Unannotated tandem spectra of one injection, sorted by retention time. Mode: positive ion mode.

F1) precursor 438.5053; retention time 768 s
# Product m/z	I
89.1138	0.09
107.0838	0.09
111.0465	0.09
112.9566	0.09
113.0024	0.18
115.9658	0.11
123.1196	0.10
142.0238	0.09
144.9597	0.11
145.0161	0.11
149.0249	0.12
154.9729	0.12
160.9938	0.11
163.0204	0.12
165.0519	0.11
169.0257	0.25
170.9674	0.10
173.0174	0.11
176.9949	0.09
189.0221	0.10
190.9998	0.11
195.0672	0.09
199.0244	0.09
201.8639	0.10
212.1011	0.09
221.1023	0.11
231.1058	0.13
239.1400	0.10
243.2860	0.09
247.1677	0.09
274.0725	0.10
312.1578	0.09
315.1607	0.10
331.1768	0.09
346.7832	0.11
438.5080	1.00

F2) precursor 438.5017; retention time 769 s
# Product m/z	I
94.9860	0.09
113.0005	0.12
116.9798	0.08
118.9676	0.08
123.1183	0.07
137.1331	0.11
154.0297	0.07
155.0131	0.08
160.9617	0.07
164.0098	0.07
167.0377	0.07
171.0331	0.07
172.9951	0.09
174.0042	0.07
181.0541	0.08
183.0280	0.08
184.8910	0.17
186.9862	0.07
189.0030	0.09
189.0211	0.07
190.9098	0.08
193.1547	0.07
199.0025	0.08
199.0351	0.08
217.1511	0.07
220.0725	0.08
240.1743	0.07
270.3080	0.07
275.1862	0.08
287.9805	0.07
301.1345	0.12
355.8063	0.07
398.9004	0.08
401.2064	0.07
435.7670	0.07
438.5027	1.00

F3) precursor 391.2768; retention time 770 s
# Product m/z	I
116.9660	0.11
121.0275	0.09
133.9695	0.10
139.0039	0.08
149.0214	1.00
150.0299	0.21
158.9671	0.08
158.9966	0.12
166.1270	0.12
174.9889	0.09
184.8897	0.09
187.0060	0.08
187.0235	0.09
189.0073	0.10
189.0358	0.13
195.0406	0.11
198.0419	0.10
217.0779	0.10
224.9440	0.11
235.1305	0.09
247.9311	0.08
252.9769	0.10
255.0869	0.12
271.9478	0.08
281.1636	0.09
303.9731	0.10
326.7804	0.10
329.8763	0.09
348.2726	0.09
349.1932	0.12
361.9214	0.10
367.1969	0.08
367.6922	0.08
373.3742	0.10
373.8391	0.08
389.2503	0.14

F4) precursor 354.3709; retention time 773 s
# Product m/z	I
96.0916	0.10
98.9832	0.09
102.0884	0.07
103.0930	0.08
109.1017	0.08
113.1140	0.08
114.9884	0.08
115.9660	0.16
120.0891	0.07
122.0576	0.09
140.0066	0.07
141.0929	0.08
143.9715	0.09
168.8721	0.11
175.0048	0.07
184.0748	0.60
199.9516	0.10
224.0805	0.08
224.1668	0.10
233.8888	0.07
255.1316	0.09
258.1124	0.08
264.2664	0.17
275.8100	0.07
284.1314	0.10
284.2935	0.45
284.3392	0.13
285.2963	0.11
294.1357	0.08
297.1982	0.08
300.7899	0.09
312.7941	0.08
313.3252	0.07
352.2554	0.08
352.2946	0.08
354.3702	1.00

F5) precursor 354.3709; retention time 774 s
# Product m/z	I
105.0703	0.08
108.0909	0.07
109.1029	0.11
115.9646	0.22
125.0025	0.09
133.0831	0.07
140.0090	0.10
142.9858	0.09
149.0942	0.08
152.1386	0.07
172.1727	0.09
184.0728	0.49
185.0812	0.08
186.2180	0.08
211.0784	0.07
219.9755	0.07
226.0727	0.08
228.2237	0.09
249.8884	0.09
254.9793	0.07
256.2919	0.09
264.2668	0.12
265.2633	0.07
271.0344	0.12
275.0547	0.08
280.0352	0.07
284.2958	0.51
284.9094	0.11
285.3047	0.19
287.2090	0.08
290.7976	0.07
305.9382	0.09
313.1705	0.08
315.8284	0.07
327.0612	0.09
354.3723	1.00

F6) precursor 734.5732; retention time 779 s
# Product m/z	I
129.9363	0.03
183.9077	0.04
184.0739	1.00
184.1396	0.04
184.8929	0.03
185.0763	0.06
186.0795	0.07
192.9855	0.03
204.1124	0.04
252.2719	0.03
267.1599	0.04
271.9966	0.03
284.8114	0.04
291.1631	0.03
300.2587	0.04
312.3192	0.03
319.2424	0.03
321.2380	0.04
329.2463	0.03
339.2929	0.04
340.2886	0.09
341.2967	0.03
344.7796	0.03
375.3550	0.04
392.3101	0.03
434.9462	0.03
446.7237	0.04
466.8770	0.05
476.8642	0.04
564.7307	0.03
567.6158	0.04
626.6089	0.03
666.9244	0.04
731.5625	0.12
732.5740	0.10
734.5803	0.04

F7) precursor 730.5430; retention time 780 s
# Product m/z	I
109.1007	0.04
126.0504	0.03
129.1287	0.04
135.1330	0.04
162.9137	0.04
167.8858	0.03
184.0747	1.00
185.0766	0.04
211.2017	0.03
213.0429	0.03
261.2633	0.04
264.2684	0.04
268.8227	0.04
278.2962	0.04
283.0362	0.04
337.2729	0.06
339.2904	0.07
340.2923	0.06
362.1523	0.03
374.2429	0.03
378.3572	0.04
379.0767	0.04
381.1695	0.04
392.2912	0.05
408.7871	0.03
443.0007	0.03
449.2817	0.03
462.3159	0.04
484.3770	0.03
544.5223	0.04
551.5023	0.03
567.8668	0.04
616.7462	0.03
727.4665	0.04
727.9660	0.04
730.5409	0.07

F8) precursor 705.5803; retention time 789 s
# Product m/z	I
124.9967	0.08
133.0831	0.04
135.1249	0.04
155.1718	0.03
168.8102	0.03
173.1220	0.03
183.2139	0.04
184.0722	1.00
185.0041	0.04
185.0766	0.11
186.0743	0.04
198.0450	0.04
198.9860	0.03
212.2063	0.03
217.9079	0.03
223.0850	0.03
246.9779	0.04
262.2515	0.04
280.0020	0.04
286.0984	0.04
291.2284	0.04
292.7773	0.03
313.2681	0.15
314.2777	0.05
334.0325	0.04
345.2048	0.04
349.3461	0.03
368.7227	0.04
392.2862	0.05
416.2766	0.05
481.2803	0.04
522.5681	0.03
523.5353	0.04
565.5444	0.05
649.6501	0.05
703.4992	0.03

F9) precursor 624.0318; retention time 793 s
# Product m/z	I
269.9364	0.01
289.9438	0.02
331.9536	0.02
351.9595	0.02
393.9702	0.04
413.9741	0.02
415.9713	0.02
455.9879	0.03
457.9814	0.01
475.9922	0.03
477.9877	0.06
540.0052	0.13
541.0078	0.02
558.0159	0.05
622.0283	1.00
624.0308	0.03

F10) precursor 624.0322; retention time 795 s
# Product m/z	I
331.9505	0.02
351.9575	0.01
393.9688	0.03
413.9767	0.02
415.9694	0.02
455.9847	0.02
457.9831	0.01
475.9935	0.03
477.9877	0.05
540.0045	0.13
541.0078	0.01
558.0151	0.04
622.0282	1.00
624.0332	0.02

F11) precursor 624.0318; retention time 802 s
# Product m/z	I
331.9521	0.02
351.9583	0.02
393.9686	0.03
413.9733	0.02
415.9705	0.02
455.9855	0.02
457.9803	0.01
475.9908	0.03
477.9858	0.06
540.0032	0.13
541.0073	0.01
558.0128	0.03
622.0277	1.00
624.0315	0.02

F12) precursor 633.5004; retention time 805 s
# Product m/z	I
107.0883	0.06
147.1146	0.06
150.0682	0.06
191.0353	0.05
207.0993	0.05
238.1353	0.06
241.1107	0.05
292.2248	0.07
310.8304	0.06
335.0049	0.06
337.0417	0.06
339.2499	0.31
340.2669	0.05
344.3428	0.07
353.2599	0.25
354.2644	0.11
368.1139	0.05
384.7581	0.09
386.9642	0.05
431.8651	0.05
453.9889	0.05
465.4238	0.05
478.3211	0.05
485.3503	0.05
497.2721	0.05
541.5128	0.06
541.6562	0.06
557.1146	0.05
579.8148	0.05
592.4180	0.06
594.3500	0.06
617.1962	0.05
617.3148	0.05
631.4234	0.08
631.4733	0.06
633.5009	1.00

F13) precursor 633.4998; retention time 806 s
# Product m/z	I
156.1104	0.05
177.1056	0.06
210.0413	0.05
213.0335	0.05
226.9499	0.06
230.9174	0.06
232.1606	0.05
244.7474	0.05
249.1015	0.05
273.2227	0.05
282.2428	0.06
291.2261	0.08
299.1697	0.05
321.2325	0.07
327.2241	0.05
331.2926	0.05
337.2381	0.05
339.2479	0.09
340.2500	0.12
343.1849	0.05
347.1400	0.05
353.2601	0.35
354.2683	0.14
378.2310	0.07
389.2464	0.07
400.7461	0.05
401.7973	0.05
532.3138	0.05
569.2792	0.05
572.3613	0.05
576.4154	0.07
576.6158	0.05
631.4249	0.07
631.4824	0.08
631.5548	0.05
633.4993	1.00

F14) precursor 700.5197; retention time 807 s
# Product m/z	I
95.0784	0.13
121.0998	0.24
125.0549	0.17
138.0579	0.13
148.9911	0.14
149.1319	0.17
153.0165	0.13
155.1730	0.16
158.9646	0.13
161.1373	0.15
169.0776	0.12
179.1457	0.12
180.1954	0.14
193.1563	0.13
245.2273	0.15
264.2619	0.20
266.2750	0.22
267.2853	0.14
279.2670	0.16
284.8065	0.31
292.2938	0.13
308.8005	0.23
311.2524	0.15
313.2768	0.19
337.2709	1.00
338.2731	0.44
364.2595	0.29
365.2627	0.23
403.1492	0.14
419.2310	0.14
430.8363	0.15
438.2847	0.13
558.4818	0.15
559.4886	0.20
562.5325	0.18
698.4772	0.21

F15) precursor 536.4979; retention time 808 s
# Product m/z	I
91.0534	0.02
133.0978	0.02
136.9993	0.02
161.1269	0.02
166.1384	0.02
179.1320	0.02
181.0499	0.02
188.9194	0.02
215.0221	0.02
224.2409	0.02
233.0210	0.02
233.2305	0.02
236.2293	0.04
250.2473	0.14
251.2583	0.05
254.9007	0.02
256.0221	0.02
256.2574	0.04
262.2504	1.00
262.2985	0.02
263.1839	0.02
263.2526	0.16
264.2663	0.20
265.2658	0.04
280.2581	0.15
281.2717	0.04
334.9925	0.02
338.0409	0.02
363.1646	0.04
379.7819	0.02
488.4732	0.02
497.2693	0.03
498.2728	0.02
518.4855	0.03
519.4879	0.02
520.4872	0.03

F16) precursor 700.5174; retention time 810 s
# Product m/z	I
91.0589	0.11
95.0877	0.12
117.0640	0.10
117.9669	0.11
123.1214	0.11
126.0554	0.13
137.0921	0.10
184.0676	0.14
193.1638	0.12
204.0883	0.26
213.0530	0.11
264.2677	0.25
266.2846	0.13
267.2810	0.14
281.2639	0.11
293.2927	0.12
307.2816	0.10
311.2510	0.24
312.2539	0.11
313.2639	0.16
337.2690	1.00
338.2699	0.18
349.8994	0.12
364.2538	0.14
364.3419	0.12
388.2467	0.15
390.2666	0.14
441.2360	0.11
533.0732	0.14
559.5040	0.11
560.5121	0.11
561.5066	0.14
675.4795	0.11
697.4303	0.10
698.4814	0.24
698.9662	0.12

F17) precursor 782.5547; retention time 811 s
# Product m/z	I
67.0436	0.02
109.0991	0.02
124.9976	0.03
146.9778	0.24
151.1429	0.01
155.0163	0.02
162.9075	0.02
184.0704	1.00
184.1071	0.02
185.0732	0.06
186.0771	0.01
198.0815	0.02
239.2342	0.02
251.1499	0.02
258.0960	0.02
319.2566	0.02
325.8000	0.02
478.3185	0.04
526.3161	0.02
558.2699	0.02
558.9229	0.02
573.5096	0.02
575.4993	0.06
576.5031	0.03
577.4977	0.02
597.4763	0.12
598.4786	0.05
599.4966	0.02
697.1722	0.02
721.4637	0.15
722.4691	0.04
723.2501	0.02
723.4720	0.02
779.4804	0.02
780.5407	0.10
782.5533	0.06

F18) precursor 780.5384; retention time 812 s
# Product m/z	I
45.9061	0.03
105.0665	0.02
111.1132	0.02
131.0847	0.02
137.1407	0.02
146.9790	0.30
173.1797	0.02
179.1366	0.02
184.0694	1.00
185.0754	0.05
225.0516	0.02
238.7687	0.02
239.2342	0.02
263.2283	0.02
264.2377	0.02
284.8116	0.02
291.2243	0.03
351.0263	0.02
381.0948	0.02
441.2337	0.02
465.2640	0.04
509.1919	0.02
575.4921	0.07
576.4965	0.04
577.4958	0.02
597.4749	0.18
598.4801	0.08
599.4896	0.02
638.5328	0.02
695.4723	0.02
721.4642	0.17
721.5483	0.02
722.4721	0.05
723.4735	0.04
771.1060	0.02
780.5364	0.15

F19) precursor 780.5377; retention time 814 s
# Product m/z	I
53.9023	0.03
121.0631	0.03
124.9978	0.04
130.0670	0.03
141.0154	0.03
146.9796	0.26
159.1139	0.03
166.0505	0.03
176.1217	0.04
176.9722	0.03
184.0698	1.00
184.1164	0.04
185.0697	0.09
186.0824	0.03
263.2359	0.04
293.1677	0.04
361.0211	0.04
388.2797	0.03
448.7025	0.03
464.3483	0.03
500.3063	0.03
510.1982	0.03
544.3426	0.03
563.3766	0.03
575.4945	0.14
576.4920	0.12
581.8025	0.03
597.4741	0.31
598.4747	0.18
599.4848	0.05
600.4866	0.03
643.1820	0.03
721.4644	0.23
722.4688	0.09
746.4885	0.03
780.5392	0.24

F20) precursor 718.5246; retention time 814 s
# Product m/z	I
95.0833	0.03
97.0991	0.05
107.0832	0.03
111.1148	0.03
121.0994	0.07
124.1023	0.04
137.1322	0.04
138.1317	0.03
165.1596	0.05
184.0704	0.12
219.0594	0.04
239.2360	0.07
240.2371	0.04
247.2336	0.04
264.2805	0.04
265.2487	0.10
297.2763	0.03
308.2874	0.09
313.2640	0.06
339.3344	0.03
415.2168	0.03
461.8117	0.03
491.2935	0.03
493.8257	0.03
536.4779	0.03
548.6176	0.03
575.4926	0.19
576.4863	0.07
576.8698	0.03
577.5074	1.00
578.5125	0.37
578.6663	0.04
579.5140	0.08
579.5986	0.04
580.5204	0.07
716.5618	0.04

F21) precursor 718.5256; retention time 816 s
# Product m/z	I
82.0662	0.03
91.0245	0.03
97.0994	0.06
109.1020	0.03
111.1129	0.10
115.1105	0.03
121.0998	0.07
123.1131	0.05
136.1321	0.04
149.1288	0.05
163.1463	0.03
165.1592	0.03
184.0679	0.12
206.1373	0.03
239.2303	0.07
241.2374	0.03
242.8616	0.04
247.2348	0.07
265.2500	0.11
282.2705	0.06
304.9192	0.03
308.2896	0.10
309.2944	0.03
313.2636	0.04
453.3161	0.03
486.3314	0.03
511.4138	0.04
549.1433	0.03
551.1948	0.03
551.9603	0.04
575.4892	0.07
576.4933	0.06
577.5088	1.00
578.5134	0.34
579.5144	0.08
716.5893	0.03

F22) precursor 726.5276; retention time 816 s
# Product m/z	I
95.0796	0.08
109.0973	0.10
111.1140	0.07
119.0840	0.10
121.0958	0.07
135.0720	0.09
149.1300	0.07
153.1284	0.08
190.8989	0.07
219.9132	0.11
236.1739	0.07
238.2219	0.09
259.1087	0.08
267.2854	0.09
292.2968	0.12
305.2977	0.07
307.2771	0.11
323.1532	0.08
336.2580	0.07
337.2693	1.00
337.3268	0.08
338.2705	0.23
339.2793	0.15
361.2624	0.15
363.2789	0.15
365.2551	0.08
367.3061	0.07
369.1141	0.08
388.2559	0.12
390.2688	0.08
393.1435	0.07
456.2622	0.07
539.2157	0.07
585.5119	0.22
586.5202	0.14
723.4031	0.07

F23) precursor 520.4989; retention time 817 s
# Product m/z	I
145.0470	0.10
169.0219	0.06
177.1650	0.08
181.0114	0.07
184.0271	0.06
184.0676	0.06
222.9597	0.06
226.0572	0.08
236.2532	0.09
239.2291	0.08
248.2406	0.06
249.1528	0.08
250.0698	0.07
250.2478	0.24
250.9602	0.06
252.2659	0.14
256.2641	0.09
264.2625	1.00
265.2674	0.26
267.2701	0.08
268.2629	0.09
270.1531	0.09
282.2714	0.26
283.2771	0.07
292.3102	0.07
307.1035	0.07
363.1725	0.08
381.2181	0.08
389.4040	0.07
404.6879	0.07
474.3640	0.08
502.3201	0.07
503.2115	0.07
517.3597	0.08
517.6763	0.07
518.3504	0.07

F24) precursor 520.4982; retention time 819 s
# Product m/z	I
121.1033	0.05
135.1180	0.05
163.0820	0.05
167.9690	0.06
169.1691	0.05
186.0874	0.05
188.8990	0.06
210.1834	0.06
210.9911	0.06
250.2477	0.13
251.8960	0.05
252.2605	0.20
253.0330	0.05
253.2606	0.09
262.2509	0.06
264.2637	1.00
265.2676	0.18
279.1530	0.05
280.2532	0.05
281.8629	0.05
282.2698	0.18
308.1483	0.05
341.2622	0.05
347.1738	0.06
367.1265	0.05
393.2216	0.06
419.2475	0.05
431.3275	0.05
460.4873	0.05
467.1053	0.05
474.4285	0.05
485.2309	0.05
490.5022	0.07
517.3620	0.06
518.2910	0.05
518.4539	0.05

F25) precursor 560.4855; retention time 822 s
# Product m/z	I
97.0973	0.04
107.9622	0.05
145.9688	0.06
149.1317	0.05
187.2156	0.05
209.1744	0.05
244.8521	0.03
255.0460	0.04
262.2514	0.03
273.1162	0.05
284.8051	0.05
313.9688	0.04
335.0057	0.03
374.0572	0.05
391.0261	0.03
392.2692	0.03
395.2432	0.04
397.7050	0.05
418.2110	0.03
423.0869	0.04
423.2708	0.03
429.4396	0.03
433.1218	0.04
449.2791	0.04
459.3583	0.05
463.2219	0.04
491.2619	0.03
493.2197	0.06
501.3048	0.03
519.2513	0.06
521.2280	0.03
547.3834	0.04
550.8302	0.04
557.3995	0.03
558.8177	0.03
560.4863	1.00

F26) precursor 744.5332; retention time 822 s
# Product m/z	I
95.0833	0.04
97.0954	0.07
107.0821	0.04
109.1017	0.05
115.1093	0.04
121.0982	0.04
135.1161	0.07
137.1275	0.07
139.9985	0.04
145.9952	0.04
149.1295	0.10
151.1509	0.04
165.1612	0.05
166.0565	0.04
184.0677	0.08
219.0042	0.04
247.2336	0.06
252.2633	0.04
263.2296	0.07
265.2451	0.19
265.2794	0.05
266.2478	0.04
267.2621	0.04
307.2755	0.04
308.2823	0.05
309.2885	0.04
309.3275	0.05
339.2786	0.07
458.1407	0.05
601.4973	0.04
602.4941	0.04
603.5177	1.00
604.5200	0.40
605.5253	0.14
606.3682	0.05
741.5089	0.04

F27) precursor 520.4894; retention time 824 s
# Product m/z	I
109.0988	0.02
121.0970	0.01
135.1077	0.02
151.1408	0.01
252.2585	0.14
253.2593	0.03
256.2541	0.03
264.2581	1.00
265.2605	0.25
266.2645	0.02
282.2685	0.16
283.2711	0.04
342.0491	0.01
459.2251	0.01
492.4773	0.01
502.4782	0.02
520.4915	0.02

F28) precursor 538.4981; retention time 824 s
# Product m/z	I
252.2588	0.10
253.2620	0.02
256.2531	0.02
264.2591	1.00
265.2619	0.18
266.2644	0.01
282.2683	0.14
283.2703	0.03
520.4888	0.02

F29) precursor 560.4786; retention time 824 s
# Product m/z	I
114.0887	0.04
153.0194	0.03
174.9801	0.03
181.1521	0.03
210.0813	0.03
210.1736	0.04
235.9307	0.03
249.9641	0.04
264.2511	0.03
276.9633	0.03
297.1155	0.03
299.1783	0.03
301.1067	0.03
311.1258	0.03
326.9378	0.03
328.9716	0.03
366.4455	0.04
369.3354	0.04
402.8024	0.04
418.2386	0.04
453.6662	0.03
481.7686	0.03
512.2978	0.03
514.7482	0.03
517.3672	0.03
531.9958	0.05
547.1724	0.03
557.4587	0.03
557.9422	0.06
558.4690	0.03
558.5387	0.04
560.4794	1.00

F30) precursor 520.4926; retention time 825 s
# Product m/z	I
71.9684	0.01
107.0823	0.02
121.0980	0.02
123.1169	0.01
124.1025	0.01
149.1260	0.02
236.2272	0.01
247.2397	0.01
252.2593	0.16
253.2642	0.03
254.2805	0.01
256.2513	0.02
264.2598	1.00
265.2616	0.21
265.3029	0.01
266.2640	0.03
280.2578	0.02
282.2692	0.17
282.3316	0.01
283.1454	0.01
283.2732	0.07
441.7874	0.01
502.4839	0.02
520.4893	0.03

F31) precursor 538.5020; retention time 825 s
# Product m/z	I
252.2600	0.09
253.2634	0.02
256.2545	0.02
264.2604	1.00
265.2631	0.17
266.2661	0.02
282.2698	0.12
283.2731	0.03
520.4921	0.02

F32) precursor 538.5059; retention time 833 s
# Product m/z	I
252.2626	0.11
253.2655	0.03
256.2566	0.04
264.2617	1.00
265.2645	0.20
266.2751	0.03
282.2719	0.13
283.2766	0.06
284.2873	0.03
502.4867	0.01
520.4987	0.02
522.5112	0.04
523.5123	0.02

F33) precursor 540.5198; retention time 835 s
# Product m/z	I
95.0834	0.01
97.0987	0.01
109.0966	0.01
121.1002	0.01
211.1964	0.01
236.2299	0.01
252.2628	0.15
253.2682	0.02
254.2773	0.01
256.2550	0.06
257.2607	0.02
264.1414	0.01
264.2612	1.00
265.2645	0.28
266.2736	0.06
267.2726	0.01
282.2704	0.12
282.3162	0.01
283.2758	0.04
284.2862	0.06
285.2920	0.02
302.2997	0.01
503.4751	0.01
504.5043	0.01
520.4942	0.02
521.4992	0.02
522.5120	0.07
523.5105	0.02
524.5269	0.01

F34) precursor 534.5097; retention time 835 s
# Product m/z	I
56.9680	0.03
104.0069	0.02
124.0192	0.02
138.9798	0.02
166.9236	0.03
184.0715	0.02
214.0788	0.02
234.2331	0.02
250.2440	0.02
252.2068	0.02
252.2616	0.15
252.2952	0.02
256.2585	0.02
256.2922	0.02
263.1989	0.02
264.0703	0.02
264.2616	1.00
265.2622	0.07
275.1240	0.02
278.2742	0.04
281.2573	0.02
282.2717	0.21
283.2724	0.02
294.2244	0.02
296.3079	0.02
319.7898	0.02
485.3897	0.02
488.4249	0.02
502.4803	0.05
518.4763	0.02
520.5145	0.02
531.3666	0.03
531.4820	0.02
532.4474	0.02

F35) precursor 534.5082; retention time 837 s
# Product m/z	I
58.9457	0.03
98.8860	0.04
109.0991	0.02
110.0917	0.02
115.8570	0.02
160.9681	0.02
187.0743	0.02
191.8238	0.02
199.0540	0.02
211.2062	0.02
227.2073	0.03
233.0662	0.02
247.2374	0.02
250.2501	0.03
252.2614	0.08
253.1229	0.03
253.2684	0.02
263.9323	0.02
264.2618	1.00
266.9853	0.02
278.2763	0.04
280.2580	0.02
281.8809	0.02
281.9042	0.02
282.2705	0.20
289.0949	0.03
314.2261	0.03
382.7611	0.02
490.2890	0.02
502.4836	0.02
520.4944	0.06
520.5931	0.04
531.2598	0.02
531.3227	0.02
531.3790	0.04
531.4725	0.02

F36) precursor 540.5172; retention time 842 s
# Product m/z	I
95.0827	0.07
110.0998	0.06
113.1258	0.05
121.0994	0.06
123.1130	0.05
124.0831	0.05
133.0818	0.05
165.1609	0.04
203.1294	0.05
237.1987	0.05
243.9846	0.05
252.2603	0.13
253.2675	0.05
256.2526	0.11
263.8015	0.05
264.2611	1.00
265.2644	0.30
266.2815	0.08
267.1470	0.04
273.1157	0.05
282.2695	0.16
283.2834	0.10
284.2862	0.09
326.1975	0.04
327.2196	0.04
405.0835	0.06
491.2301	0.06
502.4763	0.09
503.4736	0.05
504.5000	0.05
520.4895	0.05
522.5042	0.21
522.6212	0.05
524.5405	0.05
537.2543	0.04
538.5959	0.05

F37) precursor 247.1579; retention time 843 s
# Product m/z	I
107.0571	0.08
121.0593	0.09
124.0827	1.00
125.0658	0.09
125.0870	0.12
145.9588	0.13
148.0813	0.18
149.0658	0.10
149.0863	0.10
158.9815	0.08
164.1099	0.11
164.1380	0.10
165.1062	0.26
167.0668	0.08
170.0707	0.11
172.0726	0.12
174.0783	0.08
174.1150	0.08
175.1038	0.07
189.0746	0.08
189.1089	0.13
190.1037	0.10
206.1377	0.10
245.0847	0.07

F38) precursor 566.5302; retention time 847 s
# Product m/z	I
95.0842	0.05
107.0796	0.03
125.9720	0.03
158.9606	0.03
163.1429	0.04
184.8724	0.04
190.8936	0.03
208.2001	0.03
212.1422	0.04
233.0712	0.03
236.2296	0.16
248.2782	0.04
252.2605	0.06
253.2668	0.07
254.2420	0.07
256.9022	0.03
264.2599	1.00
265.2644	0.19
266.2575	0.04
280.0305	0.04
280.2919	0.04
282.2698	0.16
283.2760	0.05
284.2890	0.03
292.2906	0.18
293.2909	0.05
310.3049	0.06
357.0424	0.03
429.4214	0.03
451.2935	0.04
521.2577	0.03
530.5079	0.04
531.5062	0.05
548.5262	0.06
564.3503	0.05
564.5344	0.05

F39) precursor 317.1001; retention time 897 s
# Product m/z	I
100.9547	0.13
107.0660	0.07
120.9788	0.07
133.9202	0.05
150.0990	0.06
154.8259	0.14
190.8903	0.08
203.8825	0.06
209.1698	0.07
213.0948	0.06
213.9866	0.07
231.1591	0.07
251.0719	0.08
255.9138	0.14
259.1194	0.07
262.8636	0.07
275.1011	0.07
276.1402	0.08
277.1481	0.06
301.0650	0.07
304.9506	0.06
317.1004	1.00

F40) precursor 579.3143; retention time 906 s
# Product m/z	I
111.0765	0.11
158.9513	0.12
170.8568	0.10
174.9866	0.09
187.0596	0.12
188.0613	0.10
231.2257	0.15
232.8911	0.12
244.0138	0.11
250.0652	0.08
259.1612	0.08
264.8172	0.12
272.1090	0.10
277.0627	0.16
287.0908	0.13
310.3022	0.11
315.1282	0.08
316.8631	0.11
328.2074	0.10
341.1852	0.11
343.2020	0.09
345.2186	0.15
362.3013	0.08
372.9685	0.10
373.2141	0.12
379.1164	0.14
379.2403	0.13
390.7885	0.08
425.1926	0.14
463.1458	0.09
465.9906	0.11
494.9391	0.09
509.3614	0.08
576.3676	0.12
577.3063	0.09
579.3131	1.00

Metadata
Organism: Homo sapiens
Mass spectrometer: maXis
Study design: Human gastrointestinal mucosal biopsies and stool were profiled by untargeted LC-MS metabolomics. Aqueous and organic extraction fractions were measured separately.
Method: aqueous extract, maXis
Material: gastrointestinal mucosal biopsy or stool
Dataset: Human dataset
Accession: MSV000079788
